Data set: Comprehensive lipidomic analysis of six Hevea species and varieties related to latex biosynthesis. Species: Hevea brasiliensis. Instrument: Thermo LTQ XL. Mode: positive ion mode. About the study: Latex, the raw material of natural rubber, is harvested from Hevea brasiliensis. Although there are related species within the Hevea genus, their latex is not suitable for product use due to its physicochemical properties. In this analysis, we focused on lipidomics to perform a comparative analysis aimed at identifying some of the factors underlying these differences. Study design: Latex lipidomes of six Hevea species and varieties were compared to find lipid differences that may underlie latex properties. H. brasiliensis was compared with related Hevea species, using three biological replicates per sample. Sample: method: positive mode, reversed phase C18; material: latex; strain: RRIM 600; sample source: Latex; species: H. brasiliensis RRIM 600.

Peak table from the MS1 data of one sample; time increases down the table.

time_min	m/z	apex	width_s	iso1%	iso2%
31.40	1163.6	2.4e3	13	-	-
31.43	361.0	6.2e3	13	-	-
31.43	517.8	3.8e3	15	-	-
31.47	402.8	4.6e3	12	-	-
31.53	359.0	4.8e3	53	-	-
31.54	299.1	4.9e3	9	-	-
31.55	401.0	6.5e3	17	-	-
31.55	249.1	2.6e3	11	-	-
31.63	767.3	3.1e3	9	-	-
31.63	503.1	2.2e3	15	-	-
31.64	341.1	4.6e3	4	-	-
31.67	221.1	4.0e3	60	-	-
31.69	299.1	5.2e3	21	-	-
31.71	415.1	2.7e3	15	-	-
31.82	341.1	4.3e3	13	-	-
31.90	1303.2	2.3e3	15	-	-
31.99	341.1	5.5e3	9	-	-
32.00	1146.6	3.4e3	9	-	-
32.07	341.1	4.4e3	8	-	-
32.07	219.2	2.8e3	11	-	-
32.07	415.1	2.2e3	13	-	-
32.08	355.1	6.6e3	10	-	-
32.09	288.9	2.1e3	6	-	-
32.13	1163.6	2.0e3	6	-	-
32.14	299.1	4.8e3	11	-	-
32.15	401.1	2.7e3	5	-	-
32.16	1146.6	2.4e3	8	-	-
32.18	341.1	4.2e3	3	-	-
32.21	503.1	3.1e3	29	-	-
32.23	519.2	2.6e3	8	-	-
32.24	1129.9	5.8e3	80	-	-
32.27	221.0	3.6e3	11	-	-
32.29	299.1	4.3e3	6	-	-
32.29	209.1	2.7e3	15	-	-
32.30	281.1	3.3e3	16	-	-
32.31	219.2	2.4e3	9	-	-
32.32	429.1	5.3e3	40	-	-
32.32	341.1	4.3e3	7	-	-
32.34	1146.6	3.0e3	80	-	-
32.40	350.9	2.3e3	6	-	-
